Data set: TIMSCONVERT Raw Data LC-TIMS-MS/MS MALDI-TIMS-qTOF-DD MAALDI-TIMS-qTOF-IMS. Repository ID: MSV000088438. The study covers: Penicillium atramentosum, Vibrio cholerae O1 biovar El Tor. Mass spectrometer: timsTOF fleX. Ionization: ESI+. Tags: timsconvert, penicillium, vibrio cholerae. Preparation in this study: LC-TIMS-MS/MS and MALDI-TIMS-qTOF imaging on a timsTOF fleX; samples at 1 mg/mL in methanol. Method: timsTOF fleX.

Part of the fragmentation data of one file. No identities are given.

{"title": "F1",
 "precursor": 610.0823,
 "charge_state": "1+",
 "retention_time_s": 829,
 "mz_values": [214.1577, 267.8488, 328.2661, 344.9032, 471.8197, 497.3368, 553.8773, 565.0419, 572.8934, 599.3974, 604.3948, 607.9625, 608.0950, 608.4302, 610.0880],
 "intensity_values": [15, 21, 16, 15, 17, 18, 18, 23, 16, 17, 18, 17, 17, 27, 100]}

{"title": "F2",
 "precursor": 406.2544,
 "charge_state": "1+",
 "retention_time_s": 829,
 "mz_values": [119.0866, 119.0883, 181.1034, 196.1098, 196.1120, 196.1142, 197.1157, 390.2203, 406.2489, 406.2552, 406.2585],
 "intensity_values": [27, 14, 20, 17, 30, 65, 15, 16, 19, 24, 100]}

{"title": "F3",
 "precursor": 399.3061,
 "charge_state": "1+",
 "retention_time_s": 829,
 "mz_values": [95.0345, 118.0678, 199.0752, 301.0785, 333.1457, 333.2899, 357.1512, 357.1542, 383.2809, 399.3066, 399.3098],
 "intensity_values": [20, 12, 9, 10, 8, 13, 16, 9, 10, 60, 100]}

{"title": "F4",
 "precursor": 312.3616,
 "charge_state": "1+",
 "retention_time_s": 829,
 "mz_values": [312.3251, 312.3614, 312.3642, 312.3670, 312.3698],
 "intensity_values": [5, 100, 80, 54, 27]}

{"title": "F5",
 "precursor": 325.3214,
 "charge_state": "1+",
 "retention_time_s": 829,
 "mz_values": [95.0869, 139.1506, 238.2563, 282.3205, 285.1581, 310.3092, 325.3209, 325.3238],
 "intensity_values": [43, 64, 33, 7, 24, 16, 100, 72]}

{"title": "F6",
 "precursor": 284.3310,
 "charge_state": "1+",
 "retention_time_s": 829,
 "mz_values": [284.3288, 284.3315, 284.3341, 284.3368],
 "intensity_values": [24, 95, 89, 100]}

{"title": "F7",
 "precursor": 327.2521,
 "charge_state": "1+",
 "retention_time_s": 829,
 "mz_values": [281.2595, 309.2995, 327.2505, 327.2534],
 "intensity_values": [17, 24, 100, 82]}

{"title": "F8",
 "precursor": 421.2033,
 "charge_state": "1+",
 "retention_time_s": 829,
 "mz_values": [130.0311, 171.1220, 216.9254, 227.0299, 266.9832, 345.1586, 347.1696, 347.1726, 352.1487, 376.1676, 421.2011, 421.2043, 421.2076],
 "intensity_values": [2, 12, 10, 15, 12, 13, 8, 6, 14, 8, 48, 61, 100]}

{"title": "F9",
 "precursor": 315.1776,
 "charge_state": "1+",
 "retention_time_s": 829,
 "mz_values": [178.0076, 192.9777, 208.1074, 219.1211, 240.1725, 256.9371, 315.1774, 315.1802],
 "intensity_values": [4, 4, 6, 4, 4, 4, 25, 100]}

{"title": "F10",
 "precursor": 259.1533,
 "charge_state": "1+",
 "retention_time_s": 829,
 "mz_values": [238.0734, 259.1557],
 "intensity_values": [21, 100]}

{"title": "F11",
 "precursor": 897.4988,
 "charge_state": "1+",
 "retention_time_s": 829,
 "mz_values": [99.0821, 111.1193, 115.0786, 117.0928, 117.0945, 133.0888, 134.0971, 137.1076, 157.1219, 175.0953, 175.1329, 175.1350, 225.1267, 322.2244, 868.5866, 880.3018, 882.5349, 885.4479, 892.5438, 893.2615, 895.6057, 895.6246, 897.4937, 897.4984, 897.5031, 897.5079],
 "intensity_values": [43, 20, 15, 38, 16, 35, 14, 18, 14, 19, 19, 14, 15, 21, 17, 28, 17, 26, 17, 18, 16, 16, 18, 100, 31, 48]}

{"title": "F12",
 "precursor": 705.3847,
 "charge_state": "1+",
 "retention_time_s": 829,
 "mz_values": [97.0664, 101.0629, 329.2231, 397.9279, 422.2882, 460.8046, 474.9761, 686.2092, 686.4534, 687.7002, 690.2014, 701.7199, 701.7618, 703.1397, 703.3535, 703.4750, 703.8145, 705.3749, 705.3792, 705.3834, 705.3875, 705.3917],
 "intensity_values": [16, 19, 16, 21, 16, 16, 17, 16, 17, 16, 24, 16, 17, 22, 16, 21, 24, 21, 63, 100, 44, 49]}

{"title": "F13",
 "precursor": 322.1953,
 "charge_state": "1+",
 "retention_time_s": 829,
 "mz_values": [108.0589, 109.0649, 122.0572, 136.0752, 136.0770, 144.0831, 145.0902, 145.0940, 153.0659, 160.1132, 160.1152, 160.1172, 171.0952, 172.0950, 185.1084, 196.1120, 196.1164, 280.2639, 320.2503, 322.1932, 322.1960, 322.1989],
 "intensity_values": [24, 32, 23, 100, 50, 45, 10, 25, 23, 56, 34, 17, 21, 8, 18, 31, 60, 19, 13, 40, 15, 36]}

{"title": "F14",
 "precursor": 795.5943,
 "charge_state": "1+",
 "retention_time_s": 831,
 "mz_values": [115.0871, 128.1423, 130.1609, 131.1616, 131.1652, 132.1407, 132.1698, 136.1157, 157.1041, 524.3687, 565.3649, 667.5319, 793.5963, 793.6096, 795.6008],
 "intensity_values": [8, 5, 82, 10, 6, 7, 7, 8, 4, 6, 6, 1, 6, 13, 100]}

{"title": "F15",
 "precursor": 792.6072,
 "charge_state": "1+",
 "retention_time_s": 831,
 "mz_values": [128.1459, 129.1029, 129.1496, 130.1609, 131.1652, 227.2062, 790.6387, 792.6083],
 "intensity_values": [7, 1, 1, 100, 5, 1, 2, 7]}

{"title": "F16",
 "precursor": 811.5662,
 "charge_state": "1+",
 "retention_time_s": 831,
 "mz_values": [146.1199, 146.1218, 147.1226, 153.0933, 685.4311, 685.4352, 685.4394, 685.4477, 686.4285, 686.4368, 686.4824, 743.5502, 809.5865, 811.5662, 811.5706],
 "intensity_values": [23, 100, 46, 23, 23, 26, 26, 5, 45, 10, 27, 33, 4, 24, 38]}

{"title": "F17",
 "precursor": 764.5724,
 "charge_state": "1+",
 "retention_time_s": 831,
 "mz_values": [100.1135, 101.0724, 101.1153, 102.0934, 102.1301, 103.1339, 104.1087, 762.5612, 762.5742, 764.5742],
 "intensity_values": [6, 24, 1, 20, 100, 3, 2, 2, 1, 2]}

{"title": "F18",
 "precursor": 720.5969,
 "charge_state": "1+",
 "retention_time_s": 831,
 "mz_values": [133.0870, 199.1733, 227.2038, 227.2133, 228.2077, 255.2301, 283.2666, 663.4512, 664.4488, 665.4594, 703.5672, 704.5693, 705.5638, 720.5947, 720.6032],
 "intensity_values": [7, 12, 45, 12, 7, 11, 28, 19, 4, 7, 16, 4, 3, 52, 100]}

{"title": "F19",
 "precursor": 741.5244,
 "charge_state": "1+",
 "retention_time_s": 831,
 "mz_values": [119.0314, 270.3192, 686.4451, 739.5309, 741.5306],
 "intensity_values": [17, 16, 11, 12, 100]}

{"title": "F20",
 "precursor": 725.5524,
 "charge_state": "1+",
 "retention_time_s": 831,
 "mz_values": [118.1262, 652.9145, 664.4610, 685.4352, 686.4327, 686.4451, 687.4474, 705.4463, 723.5204, 725.5579],
 "intensity_values": [1, 1, 1, 10, 2, 3, 1, 1, 1, 100]}

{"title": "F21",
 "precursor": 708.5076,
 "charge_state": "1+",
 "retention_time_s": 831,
 "mz_values": [107.0869, 179.1796, 551.3364, 607.3860, 608.3990, 663.2436, 663.4593, 663.5448, 664.4569, 664.4814, 665.4594, 708.5135],
 "intensity_values": [3, 3, 2, 2, 2, 1, 20, 2, 8, 3, 5, 100]}

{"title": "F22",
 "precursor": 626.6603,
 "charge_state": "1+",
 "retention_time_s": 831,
 "mz_values": [626.6154, 626.6549, 626.6589, 626.6628, 626.6707],
 "intensity_values": [3, 32, 41, 100, 31]}

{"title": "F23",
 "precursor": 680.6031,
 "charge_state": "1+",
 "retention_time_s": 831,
 "mz_values": [97.0680, 97.1022, 112.1227, 113.1323, 117.0928, 133.0870, 213.2221, 607.3860, 607.3976, 608.4029, 609.4128, 653.9324, 663.4186, 663.4553, 663.5204, 664.4610, 665.4512, 665.4634, 666.4667, 680.6074],
 "intensity_values": [2, 4, 1, 3, 2, 3, 1, 2, 6, 4, 2, 1, 2, 100, 1, 30, 4, 11, 2, 14]}

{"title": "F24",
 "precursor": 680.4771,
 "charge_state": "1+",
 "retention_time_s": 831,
 "mz_values": [113.1340, 133.0870, 607.3899, 607.4016, 608.3951, 608.4068, 663.4553, 664.4610, 665.4634, 666.4667],
 "intensity_values": [2, 2, 3, 2, 2, 1, 100, 35, 9, 1]}

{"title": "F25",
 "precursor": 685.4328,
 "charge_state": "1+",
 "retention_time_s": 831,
 "mz_values": [685.4394, 685.5635],
 "intensity_values": [100, 4]}

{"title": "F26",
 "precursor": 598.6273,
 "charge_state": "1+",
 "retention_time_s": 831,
 "mz_values": [192.8548, 598.6238, 598.6277, 598.6316, 598.6354],
 "intensity_values": [3, 16, 100, 96, 17]}

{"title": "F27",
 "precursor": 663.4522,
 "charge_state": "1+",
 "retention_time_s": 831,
 "mz_values": [119.0883, 140.0412, 147.1187, 495.2668, 496.2802, 551.3252, 551.3326, 551.3438, 552.3275, 552.3350, 607.3938, 607.4717, 608.3990, 609.4011, 610.4080, 661.5395, 663.4553],
 "intensity_values": [1, 1, 2, 1, 1, 3, 3, 1, 1, 1, 17, 1, 8, 2, 1, 2, 100]}

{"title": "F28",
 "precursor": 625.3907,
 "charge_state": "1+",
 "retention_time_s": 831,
 "mz_values": [281.9569, 517.3792, 608.3678, 620.4517, 623.3482, 623.4271, 623.4350, 625.3936],
 "intensity_values": [9, 7, 8, 7, 6, 8, 8, 100]}

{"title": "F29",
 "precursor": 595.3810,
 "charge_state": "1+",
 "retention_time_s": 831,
 "mz_values": [101.0597, 101.0613, 101.0661, 127.0391, 146.1295, 161.0985, 173.1144, 173.1206, 173.1227, 291.1965, 317.2343, 361.2994, 579.4100, 593.3694, 593.4156, 595.3766, 595.3843, 595.3882],
 "intensity_values": [91, 100, 24, 20, 27, 27, 46, 25, 27, 19, 26, 17, 16, 21, 36, 76, 93, 34]}

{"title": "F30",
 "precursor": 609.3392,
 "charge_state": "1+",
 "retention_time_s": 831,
 "mz_values": [543.2918, 607.0550, 607.3782, 607.3821, 609.3348, 609.3387, 609.3427, 609.3466],
 "intensity_values": [2, 1, 2, 1, 16, 92, 100, 23]}

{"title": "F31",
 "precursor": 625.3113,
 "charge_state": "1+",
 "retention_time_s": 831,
 "mz_values": [115.1142, 158.9675, 167.1822, 197.2311, 211.0907, 216.1255, 322.7437, 336.2652, 343.3261, 358.9903, 365.1424, 431.3740, 438.8003, 514.3607, 523.3668, 526.1796, 571.0642, 623.4034, 625.3107, 625.3146, 625.3185],
 "intensity_values": [9, 6, 5, 4, 5, 8, 9, 10, 4, 8, 4, 5, 7, 6, 6, 4, 5, 5, 25, 100, 60]}

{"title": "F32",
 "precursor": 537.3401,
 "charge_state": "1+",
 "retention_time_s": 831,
 "mz_values": [200.1044, 315.1970, 419.2412, 535.2954, 535.3649, 535.3832, 537.3375, 537.3411, 537.3448],
 "intensity_values": [7, 2, 2, 4, 6, 4, 25, 100, 55]}

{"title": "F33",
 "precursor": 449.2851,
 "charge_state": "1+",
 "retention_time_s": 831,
 "mz_values": [105.0703, 119.0883, 140.0842, 417.1794, 449.2896],
 "intensity_values": [6, 4, 5, 5, 100]}

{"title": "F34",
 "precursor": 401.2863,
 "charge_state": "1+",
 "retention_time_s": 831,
 "mz_values": [199.0774, 318.1751, 401.2858, 401.2890, 401.2922],
 "intensity_values": [10, 13, 29, 69, 100]}

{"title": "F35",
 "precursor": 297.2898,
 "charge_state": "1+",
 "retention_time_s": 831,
 "mz_values": [99.1199, 102.1301, 186.2217, 238.2637, 254.2868, 297.2901, 297.2928],
 "intensity_values": [82, 66, 43, 57, 100, 50, 46]}

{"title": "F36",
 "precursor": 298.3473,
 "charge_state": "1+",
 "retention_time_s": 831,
 "mz_values": [186.2238, 186.2260, 255.2857, 256.2637, 282.2834, 298.3482, 298.3510],
 "intensity_values": [3, 4, 5, 3, 4, 100, 71]}

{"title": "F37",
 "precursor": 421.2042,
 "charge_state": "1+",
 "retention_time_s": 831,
 "mz_values": [105.0541, 158.9675, 196.1120, 421.2043, 421.2076],
 "intensity_values": [10, 25, 24, 97, 100]}

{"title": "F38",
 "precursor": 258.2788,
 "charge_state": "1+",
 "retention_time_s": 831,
 "mz_values": [240.2729, 240.2754, 258.2813],
 "intensity_values": [12, 7, 100]}

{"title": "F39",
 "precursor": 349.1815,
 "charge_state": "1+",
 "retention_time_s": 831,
 "mz_values": [111.0427, 112.8971, 134.0220, 184.9859, 349.1806, 349.1836, 349.1866],
 "intensity_values": [6, 6, 7, 6, 13, 100, 77]}

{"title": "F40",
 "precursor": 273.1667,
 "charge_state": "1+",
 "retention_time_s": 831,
 "mz_values": [195.0953, 213.0122, 273.1691],
 "intensity_values": [14, 19, 100]}
